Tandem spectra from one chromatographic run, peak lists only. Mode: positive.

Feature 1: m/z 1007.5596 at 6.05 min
	[229.156, 12]
	[245.128, 6]
	[344.184, 4]
	[360.192, 6]
	[383.229, 95]
	[384.232, 23]
	[399.203, 5]
	[583.324, 7]
	[627.351, 28]
	[628.351, 10]
	[643.380, 5]
	[781.460, 10]
	[782.462, 5]
	[889.480, 100]
	[890.483, 57]
	[891.489, 16]
	[926.496, 20]
	[927.501, 10]

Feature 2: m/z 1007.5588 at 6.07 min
	[217.133, 4]
	[229.154, 10]
	[245.129, 6]
	[360.192, 7]
	[383.229, 95]
	[384.232, 19]
	[399.202, 4]
	[472.239, 4]
	[583.323, 7]
	[627.349, 24]
	[628.352, 9]
	[781.458, 9]
	[782.468, 4]
	[889.479, 100]
	[890.483, 51]
	[891.486, 16]
	[926.497, 19]
	[927.499, 9]

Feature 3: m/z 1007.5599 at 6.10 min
	[217.134, 5]
	[229.155, 10]
	[245.128, 6]
	[344.184, 5]
	[360.193, 6]
	[383.229, 100]
	[384.233, 22]
	[399.203, 4]
	[472.240, 4]
	[583.326, 7]
	[627.350, 25]
	[628.355, 10]
	[781.463, 8]
	[889.481, 100]
	[890.485, 58]
	[891.487, 15]
	[926.498, 21]
	[927.500, 10]

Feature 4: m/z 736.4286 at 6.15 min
	[70.065, 10]
	[86.097, 4]
	[116.071, 5]
	[120.081, 4]
	[200.140, 7]
	[213.123, 100]
	[214.126, 13]
	[229.154, 12]
	[736.427, 13]

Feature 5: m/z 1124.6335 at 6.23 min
	[342.181, 12]
	[344.182, 14]
	[454.229, 7]
	[455.265, 17]
	[472.240, 9]
	[472.292, 5]
	[555.331, 6]
	[583.324, 65]
	[584.327, 22]
	[585.330, 5]
	[653.403, 10]
	[682.393, 10]
	[781.462, 43]
	[782.465, 19]
	[926.500, 80]
	[927.503, 43]
	[928.505, 12]
	[1124.638, 100]

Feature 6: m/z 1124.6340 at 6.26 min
	[342.182, 12]
	[344.183, 14]
	[454.230, 6]
	[455.266, 17]
	[472.241, 9]
	[472.292, 5]
	[555.331, 6]
	[583.325, 63]
	[584.328, 21]
	[653.403, 11]
	[654.405, 5]
	[682.394, 9]
	[781.463, 42]
	[782.466, 19]
	[926.501, 77]
	[927.503, 42]
	[928.506, 11]
	[1124.639, 100]

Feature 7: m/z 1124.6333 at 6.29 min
	[342.181, 10]
	[344.182, 11]
	[454.229, 5]
	[455.265, 14]
	[472.240, 8]
	[472.291, 4]
	[555.330, 5]
	[583.324, 54]
	[584.327, 17]
	[585.329, 4]
	[653.402, 8]
	[682.392, 7]
	[781.461, 28]
	[782.464, 12]
	[926.499, 43]
	[927.501, 23]
	[928.503, 6]
	[1124.637, 100]

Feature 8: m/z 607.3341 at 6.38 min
	[70.065, 20]
	[86.097, 5]
	[136.076, 10]
	[155.082, 7]
	[183.149, 8]
	[185.165, 9]
	[213.087, 8]
	[213.160, 10]
	[217.134, 6]
	[230.114, 100]
	[231.117, 11]
	[245.128, 6]
	[252.135, 5]
	[337.224, 14]
	[365.219, 7]
	[376.224, 7]
	[594.325, 7]
	[607.334, 14]

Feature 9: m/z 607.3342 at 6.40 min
	[70.065, 21]
	[133.061, 5]
	[136.076, 10]
	[155.082, 7]
	[183.150, 9]
	[185.165, 10]
	[213.087, 8]
	[213.160, 9]
	[217.134, 7]
	[230.113, 100]
	[231.117, 11]
	[245.128, 7]
	[252.135, 5]
	[337.224, 13]
	[365.218, 7]
	[376.224, 6]
	[594.325, 6]
	[607.334, 15]

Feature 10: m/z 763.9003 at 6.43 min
	[70.065, 10]
	[86.096, 4]
	[147.077, 14]
	[183.149, 6]
	[211.144, 4]
	[217.134, 7]
	[227.103, 4]
	[229.154, 9]
	[230.113, 6]
	[244.130, 100]
	[245.132, 19]
	[337.223, 8]
	[360.193, 4]
	[365.219, 7]
	[507.261, 4]
	[656.329, 6]
	[761.952, 7]
	[763.901, 43]

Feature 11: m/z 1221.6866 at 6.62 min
	[197.129, 3]
	[296.198, 7]
	[342.183, 4]
	[395.266, 9]
	[428.215, 3]
	[455.267, 5]
	[492.318, 5]
	[583.325, 11]
	[584.329, 3]
	[827.429, 27]
	[828.432, 12]
	[829.434, 3]
	[849.520, 3]
	[926.494, 6]
	[927.502, 2]
	[977.578, 8]
	[978.580, 4]
	[1221.686, 100]

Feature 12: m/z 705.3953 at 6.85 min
	[70.066, 19]
	[116.071, 4]
	[133.061, 4]
	[183.149, 8]
	[197.129, 3]
	[211.146, 4]
	[213.088, 4]
	[229.156, 7]
	[230.114, 100]
	[231.117, 8]
	[244.130, 5]
	[245.130, 4]
	[310.214, 6]
	[337.224, 9]
	[360.193, 4]
	[365.218, 5]
	[409.284, 3]
	[705.396, 29]

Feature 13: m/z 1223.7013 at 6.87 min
	[342.180, 8]
	[344.182, 7]
	[395.265, 4]
	[455.266, 8]
	[472.240, 6]
	[583.324, 22]
	[584.326, 6]
	[639.388, 3]
	[682.393, 3]
	[752.469, 6]
	[880.528, 15]
	[881.531, 8]
	[926.497, 29]
	[927.501, 15]
	[928.504, 4]
	[1025.564, 3]
	[1221.688, 2]
	[1223.703, 100]

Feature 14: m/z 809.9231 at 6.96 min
	[70.065, 12]
	[185.092, 5]
	[215.139, 15]
	[217.134, 10]
	[226.155, 7]
	[229.155, 47]
	[230.158, 5]
	[233.095, 11]
	[244.130, 9]
	[245.128, 8]
	[261.090, 5]
	[263.139, 22]
	[286.176, 8]
	[360.193, 100]
	[361.196, 19]
	[383.229, 29]
	[384.231, 5]
	[809.919, 79]

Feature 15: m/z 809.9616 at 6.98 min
	[70.065, 10]
	[197.129, 3]
	[200.139, 4]
	[215.139, 14]
	[217.134, 7]
	[226.155, 3]
	[229.155, 30]
	[233.095, 5]
	[244.129, 5]
	[245.128, 5]
	[263.139, 23]
	[286.176, 5]
	[360.192, 100]
	[361.195, 22]
	[383.229, 17]
	[384.233, 4]
	[459.262, 4]
	[809.957, 29]

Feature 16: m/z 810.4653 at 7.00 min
	[70.066, 7]
	[72.081, 2]
	[200.139, 3]
	[215.139, 8]
	[228.135, 3]
	[229.155, 13]
	[233.096, 3]
	[244.130, 3]
	[245.119, 3]
	[263.140, 21]
	[264.143, 4]
	[360.192, 100]
	[361.195, 22]
	[362.200, 2]
	[383.228, 7]
	[459.259, 4]
	[638.353, 2]
	[810.462, 23]

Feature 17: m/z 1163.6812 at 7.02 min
	[244.129, 33]
	[245.132, 5]
	[310.213, 10]
	[399.203, 3]
	[423.296, 6]
	[440.251, 19]
	[441.252, 5]
	[512.287, 4]
	[553.335, 7]
	[554.337, 3]
	[611.357, 8]
	[612.360, 3]
	[696.444, 5]
	[724.439, 15]
	[725.442, 7]
	[920.559, 9]
	[921.562, 5]
	[1163.681, 100]

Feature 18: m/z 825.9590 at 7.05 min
	[197.128, 7]
	[199.107, 9]
	[227.103, 30]
	[229.118, 8]
	[230.114, 23]
	[296.197, 19]
	[331.162, 18]
	[344.182, 100]
	[345.185, 15]
	[395.265, 12]
	[397.245, 7]
	[455.265, 8]
	[583.324, 25]
	[584.327, 8]
	[626.350, 12]
	[725.419, 62]
	[726.422, 22]
	[825.958, 80]

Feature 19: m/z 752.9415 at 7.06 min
	[70.065, 17]
	[72.081, 4]
	[86.096, 4]
	[183.149, 5]
	[197.128, 5]
	[211.144, 6]
	[215.138, 6]
	[229.156, 8]
	[230.115, 23]
	[233.128, 4]
	[244.129, 5]
	[245.123, 6]
	[263.139, 33]
	[264.141, 4]
	[337.226, 4]
	[360.192, 100]
	[361.195, 24]
	[752.941, 19]

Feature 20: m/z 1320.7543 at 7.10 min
	[296.198, 3]
	[344.183, 2]
	[395.267, 3]
	[455.267, 2]
	[492.318, 3]
	[583.324, 5]
	[584.326, 1]
	[849.527, 3]
	[850.526, 1]
	[926.497, 16]
	[927.499, 7]
	[928.500, 2]
	[977.580, 6]
	[978.588, 3]
	[979.579, 1]
	[1025.565, 2]
	[1317.670, 1]
	[1320.755, 100]

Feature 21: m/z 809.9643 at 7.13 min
	[70.065, 3]
	[72.081, 2]
	[126.055, 1]
	[195.113, 2]
	[197.129, 2]
	[200.140, 3]
	[215.140, 1]
	[228.135, 2]
	[263.140, 21]
	[264.143, 3]
	[308.198, 2]
	[360.192, 100]
	[361.196, 21]
	[362.198, 3]
	[409.245, 1]
	[459.262, 4]
	[638.352, 2]
	[809.964, 15]

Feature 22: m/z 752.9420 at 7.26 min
	[70.065, 11]
	[72.081, 4]
	[86.097, 4]
	[183.148, 5]
	[211.144, 4]
	[215.139, 4]
	[217.133, 3]
	[229.155, 18]
	[244.129, 5]
	[245.117, 4]
	[263.140, 30]
	[264.142, 4]
	[360.192, 100]
	[361.196, 18]
	[383.228, 6]
	[718.343, 5]
	[751.423, 6]
	[752.941, 20]

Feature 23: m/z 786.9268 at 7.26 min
	[70.065, 19]
	[183.149, 8]
	[211.145, 14]
	[213.088, 6]
	[227.104, 6]
	[229.155, 24]
	[230.114, 100]
	[231.117, 12]
	[245.123, 7]
	[263.140, 6]
	[310.214, 14]
	[337.225, 12]
	[344.183, 8]
	[365.219, 9]
	[572.345, 8]
	[594.330, 6]
	[785.426, 9]
	[786.924, 39]

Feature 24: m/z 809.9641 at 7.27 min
	[70.065, 4]
	[72.081, 2]
	[186.124, 2]
	[200.140, 4]
	[228.134, 2]
	[229.155, 2]
	[263.139, 23]
	[264.142, 3]
	[308.199, 2]
	[360.192, 100]
	[361.195, 20]
	[362.197, 3]
	[459.261, 4]
	[638.350, 2]
	[807.449, 5]
	[807.950, 5]
	[808.450, 3]
	[809.965, 15]

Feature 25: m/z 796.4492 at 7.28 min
	[70.065, 17]
	[155.082, 7]
	[183.149, 6]
	[215.140, 100]
	[216.143, 13]
	[229.156, 10]
	[230.114, 9]
	[244.130, 5]
	[245.115, 9]
	[302.150, 6]
	[316.188, 12]
	[325.187, 6]
	[326.208, 6]
	[739.413, 15]
	[740.419, 7]
	[786.944, 4]
	[787.446, 5]
	[796.450, 57]

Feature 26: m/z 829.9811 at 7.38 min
	[70.065, 7]
	[86.097, 4]
	[169.134, 4]
	[197.129, 4]
	[213.160, 4]
	[244.130, 3]
	[245.114, 100]
	[246.117, 13]
	[310.214, 5]
	[325.189, 6]
	[355.160, 4]
	[409.282, 4]
	[424.256, 8]
	[583.325, 8]
	[620.373, 4]
	[827.430, 16]
	[828.432, 7]
	[829.979, 53]

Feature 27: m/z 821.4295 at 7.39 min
	[70.065, 28]
	[155.082, 15]
	[183.150, 18]
	[185.092, 8]
	[213.088, 14]
	[217.134, 7]
	[229.155, 8]
	[230.114, 100]
	[231.117, 14]
	[245.126, 12]
	[252.133, 10]
	[337.225, 28]
	[338.226, 6]
	[342.181, 6]
	[365.219, 12]
	[429.214, 12]
	[441.250, 6]
	[821.420, 74]

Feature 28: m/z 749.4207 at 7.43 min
	[70.065, 11]
	[72.081, 3]
	[86.097, 3]
	[136.076, 6]
	[171.150, 2]
	[199.144, 2]
	[227.104, 4]
	[229.155, 100]
	[230.114, 3]
	[230.158, 13]
	[244.131, 3]
	[245.114, 9]
	[261.125, 2]
	[342.181, 3]
	[344.185, 3]
	[360.194, 3]
	[583.324, 5]
	[749.421, 20]

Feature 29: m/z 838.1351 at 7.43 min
	[70.065, 13]
	[86.098, 4]
	[197.128, 3]
	[226.119, 4]
	[229.154, 5]
	[230.114, 4]
	[245.114, 100]
	[246.117, 12]
	[340.162, 7]
	[342.182, 5]
	[453.247, 6]
	[455.266, 6]
	[583.325, 10]
	[584.327, 4]
	[653.362, 10]
	[827.428, 9]
	[828.437, 5]
	[838.134, 50]

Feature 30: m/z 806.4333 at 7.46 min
	[70.065, 14]
	[133.062, 3]
	[155.082, 4]
	[183.150, 6]
	[211.145, 4]
	[213.087, 6]
	[215.141, 4]
	[230.113, 100]
	[231.117, 9]
	[244.129, 3]
	[245.117, 5]
	[337.225, 7]
	[360.190, 5]
	[365.218, 8]
	[594.328, 6]
	[611.352, 7]
	[774.419, 4]
	[806.431, 42]

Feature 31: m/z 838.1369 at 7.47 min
	[70.065, 7]
	[101.071, 3]
	[197.129, 3]
	[212.103, 5]
	[226.119, 4]
	[229.155, 4]
	[245.113, 100]
	[246.117, 11]
	[340.163, 6]
	[342.182, 5]
	[453.246, 6]
	[455.266, 5]
	[583.326, 10]
	[584.326, 4]
	[653.361, 8]
	[827.431, 9]
	[828.433, 5]
	[838.134, 48]

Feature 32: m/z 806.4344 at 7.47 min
	[70.065, 14]
	[133.061, 3]
	[155.081, 4]
	[183.149, 6]
	[213.086, 4]
	[229.154, 3]
	[230.113, 100]
	[231.117, 11]
	[245.116, 4]
	[302.150, 3]
	[337.224, 7]
	[360.192, 3]
	[365.220, 4]
	[594.325, 7]
	[611.354, 7]
	[612.362, 3]
	[774.416, 4]
	[806.432, 32]

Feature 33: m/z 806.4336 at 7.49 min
	[70.065, 14]
	[133.061, 3]
	[155.082, 4]
	[183.149, 7]
	[211.143, 3]
	[213.087, 6]
	[229.154, 2]
	[230.113, 100]
	[231.116, 10]
	[245.127, 2]
	[310.213, 3]
	[337.223, 7]
	[365.219, 5]
	[594.324, 6]
	[611.355, 7]
	[612.356, 3]
	[774.419, 3]
	[806.431, 29]

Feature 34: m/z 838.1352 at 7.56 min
	[70.065, 7]
	[101.071, 3]
	[226.119, 4]
	[245.113, 100]
	[246.116, 11]
	[296.197, 4]
	[340.162, 9]
	[342.181, 8]
	[355.162, 3]
	[453.246, 9]
	[455.265, 8]
	[583.325, 14]
	[584.327, 5]
	[638.351, 3]
	[653.362, 14]
	[654.365, 5]
	[827.431, 6]
	[838.134, 50]

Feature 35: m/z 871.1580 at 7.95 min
	[70.065, 8]
	[199.108, 8]
	[226.119, 6]
	[227.103, 25]
	[229.118, 7]
	[296.197, 6]
	[340.162, 11]
	[342.182, 8]
	[344.182, 100]
	[345.185, 17]
	[453.245, 12]
	[454.243, 6]
	[455.265, 9]
	[583.325, 18]
	[653.362, 17]
	[654.367, 6]
	[843.487, 6]
	[871.158, 90]

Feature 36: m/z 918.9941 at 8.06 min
	[70.066, 5]
	[86.097, 7]
	[199.108, 9]
	[227.103, 31]
	[229.118, 6]
	[229.154, 6]
	[242.150, 4]
	[245.115, 9]
	[247.128, 6]
	[344.181, 100]
	[345.184, 16]
	[424.292, 5]
	[472.240, 6]
	[583.323, 5]
	[668.410, 4]
	[910.485, 11]
	[911.485, 5]
	[918.993, 79]

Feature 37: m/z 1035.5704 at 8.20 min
	[229.155, 6]
	[245.113, 100]
	[246.116, 13]
	[342.182, 6]
	[344.182, 5]
	[373.171, 8]
	[409.246, 6]
	[455.266, 6]
	[583.324, 19]
	[584.327, 6]
	[638.350, 7]
	[827.429, 20]
	[828.432, 10]
	[930.021, 4]
	[930.519, 5]
	[1032.607, 9]
	[1033.607, 6]
	[1035.571, 98]

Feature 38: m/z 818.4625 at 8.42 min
	[70.066, 8]
	[155.082, 6]
	[199.108, 12]
	[211.144, 5]
	[227.103, 37]
	[229.118, 10]
	[247.130, 6]
	[302.150, 5]
	[310.213, 9]
	[344.182, 100]
	[345.185, 18]
	[409.282, 5]
	[455.266, 7]
	[583.324, 13]
	[611.356, 8]
	[710.423, 27]
	[711.425, 10]
	[818.460, 46]

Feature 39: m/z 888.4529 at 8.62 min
	[70.065, 28]
	[127.088, 4]
	[155.082, 16]
	[183.150, 7]
	[217.134, 8]
	[229.155, 80]
	[230.157, 8]
	[245.115, 7]
	[252.134, 5]
	[286.176, 25]
	[287.180, 4]
	[329.280, 9]
	[337.224, 5]
	[344.181, 5]
	[359.160, 14]
	[383.229, 100]
	[384.233, 21]
	[888.451, 25]

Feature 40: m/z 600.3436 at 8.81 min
	[70.065, 30]
	[183.150, 6]
	[229.155, 100]
	[230.114, 35]
	[230.158, 14]
	[261.134, 12]
	[344.181, 5]
	[600.344, 20]

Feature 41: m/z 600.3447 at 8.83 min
	[70.065, 35]
	[86.097, 5]
	[116.071, 4]
	[155.081, 4]
	[174.128, 4]
	[183.149, 9]
	[213.087, 4]
	[217.132, 4]
	[229.154, 100]
	[230.114, 45]
	[230.158, 14]
	[231.118, 4]
	[233.139, 6]
	[245.128, 5]
	[261.134, 7]
	[337.193, 9]
	[600.343, 14]

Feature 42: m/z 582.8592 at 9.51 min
	[376.260, 8]
	[395.232, 100]
	[395.734, 50]
	[396.236, 13]
	[396.740, 3]
	[404.239, 47]
	[404.741, 24]
	[405.241, 7]
	[582.858, 64]

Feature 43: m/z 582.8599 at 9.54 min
	[210.079, 3]
	[376.259, 9]
	[395.232, 100]
	[395.733, 46]
	[396.236, 13]
	[396.733, 3]
	[404.239, 46]
	[404.740, 24]
	[405.242, 6]
	[582.857, 60]

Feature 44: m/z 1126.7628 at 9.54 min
	[376.259, 100]
	[377.263, 21]
	[378.266, 3]
	[394.270, 2]
	[751.510, 22]
	[752.513, 10]
	[753.516, 2]

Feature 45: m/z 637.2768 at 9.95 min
	[98.985, 8]
	[155.011, 33]
	[229.046, 6]
	[247.056, 5]
	[311.259, 100]
	[312.261, 17]

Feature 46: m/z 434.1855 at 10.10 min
	[107.087, 8]
	[119.086, 100]
	[120.089, 15]
	[124.991, 5]
	[135.081, 31]
	[144.025, 6]
	[153.031, 8]
	[166.039, 7]
	[185.012, 5]
	[281.138, 8]
	[300.110, 16]
	[367.148, 22]
	[415.209, 12]
	[416.214, 8]
	[434.183, 12]

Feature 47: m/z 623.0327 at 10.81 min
	[125.991, 10]
	[269.937, 13]
	[331.954, 21]
	[351.962, 16]
	[393.972, 44]
	[413.977, 26]
	[415.973, 19]
	[455.987, 28]
	[475.997, 32]
	[477.990, 38]
	[540.008, 72]
	[558.019, 31]
	[623.030, 100]

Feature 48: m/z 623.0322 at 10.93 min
	[125.991, 17]
	[269.938, 17]
	[289.943, 22]
	[291.939, 16]
	[331.954, 26]
	[353.956, 15]
	[393.972, 38]
	[413.976, 27]
	[415.972, 21]
	[475.991, 42]
	[477.988, 43]
	[540.006, 83]
	[558.017, 27]
	[623.030, 100]

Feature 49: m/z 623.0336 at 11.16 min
	[125.992, 13]
	[289.943, 16]
	[331.953, 22]
	[337.233, 16]
	[351.964, 20]
	[393.970, 39]
	[413.978, 21]
	[415.973, 16]
	[455.987, 19]
	[475.993, 25]
	[477.989, 33]
	[540.006, 72]
	[558.017, 26]
	[623.032, 100]

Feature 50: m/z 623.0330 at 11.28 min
	[125.991, 17]
	[289.942, 23]
	[331.954, 18]
	[351.960, 20]
	[393.970, 34]
	[413.976, 28]
	[415.971, 22]
	[455.986, 30]
	[475.992, 27]
	[477.988, 37]
	[540.006, 74]
	[558.016, 24]
	[623.031, 100]

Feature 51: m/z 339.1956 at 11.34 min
	[81.070, 38]
	[85.101, 31]
	[95.086, 58]
	[120.082, 63]
	[155.143, 100]
	[166.087, 74]
	[210.116, 84]
	[228.128, 73]
	[246.137, 53]
	[273.126, 41]
	[314.179, 39]
	[332.190, 35]

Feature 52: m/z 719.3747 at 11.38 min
	[639.411, 19]
	[640.412, 7]
	[719.374, 100]

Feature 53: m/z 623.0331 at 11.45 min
	[125.993, 14]
	[269.937, 14]
	[289.945, 19]
	[331.955, 22]
	[393.970, 41]
	[413.977, 23]
	[415.972, 19]
	[455.987, 30]
	[475.995, 34]
	[477.991, 45]
	[540.006, 81]
	[623.031, 100]

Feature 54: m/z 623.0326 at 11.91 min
	[289.943, 18]
	[291.939, 17]
	[331.955, 31]
	[393.971, 51]
	[415.973, 26]
	[455.988, 34]
	[475.994, 41]
	[477.989, 36]
	[540.006, 92]
	[558.018, 33]
	[623.034, 100]

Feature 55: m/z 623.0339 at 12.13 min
	[289.943, 18]
	[331.956, 25]
	[351.961, 16]
	[393.971, 28]
	[413.976, 15]
	[415.972, 21]
	[455.986, 26]
	[475.993, 29]
	[477.990, 27]
	[540.005, 84]
	[558.016, 30]
	[623.031, 100]

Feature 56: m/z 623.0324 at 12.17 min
	[269.937, 16]
	[331.954, 29]
	[351.959, 18]
	[393.970, 38]
	[413.980, 21]
	[415.969, 21]
	[455.987, 21]
	[475.992, 20]
	[477.989, 36]
	[540.004, 79]
	[558.016, 34]
	[623.029, 100]

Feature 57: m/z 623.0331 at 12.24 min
	[125.992, 19]
	[289.943, 19]
	[331.953, 28]
	[351.958, 16]
	[393.969, 41]
	[413.978, 23]
	[415.973, 18]
	[455.987, 24]
	[475.995, 22]
	[477.991, 41]
	[540.007, 72]
	[558.019, 27]
	[623.031, 100]

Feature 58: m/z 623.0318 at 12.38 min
	[125.991, 13]
	[269.938, 13]
	[289.943, 20]
	[331.952, 22]
	[351.960, 16]
	[393.971, 31]
	[413.978, 27]
	[415.971, 14]
	[455.989, 24]
	[475.994, 29]
	[477.991, 41]
	[540.006, 88]
	[558.017, 35]
	[623.032, 100]

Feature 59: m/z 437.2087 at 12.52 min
	[167.997, 11]
	[177.003, 12]
	[186.007, 17]
	[195.013, 28]
	[204.018, 10]
	[204.980, 24]
	[217.053, 16]
	[222.992, 15]
	[235.064, 16]
	[253.074, 13]
	[261.044, 35]
	[279.055, 33]
	[279.107, 26]
	[297.065, 27]
	[298.132, 41]
	[307.138, 75]
	[409.186, 9]
	[437.208, 100]

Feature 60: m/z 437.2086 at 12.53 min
	[167.996, 11]
	[177.002, 12]
	[186.007, 14]
	[195.013, 20]
	[204.981, 27]
	[217.053, 17]
	[222.992, 16]
	[235.064, 18]
	[251.075, 10]
	[253.075, 11]
	[261.044, 44]
	[270.101, 12]
	[279.054, 33]
	[279.106, 24]
	[297.065, 25]
	[298.132, 46]
	[307.138, 71]
	[437.208, 100]

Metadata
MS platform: impact
Preparation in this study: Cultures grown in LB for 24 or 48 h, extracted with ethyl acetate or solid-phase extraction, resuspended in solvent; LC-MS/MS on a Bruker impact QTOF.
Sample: run type: medium control; treatment: untreated control; medium: LB
Title: Burkholderia trimethoprim LB
Accession: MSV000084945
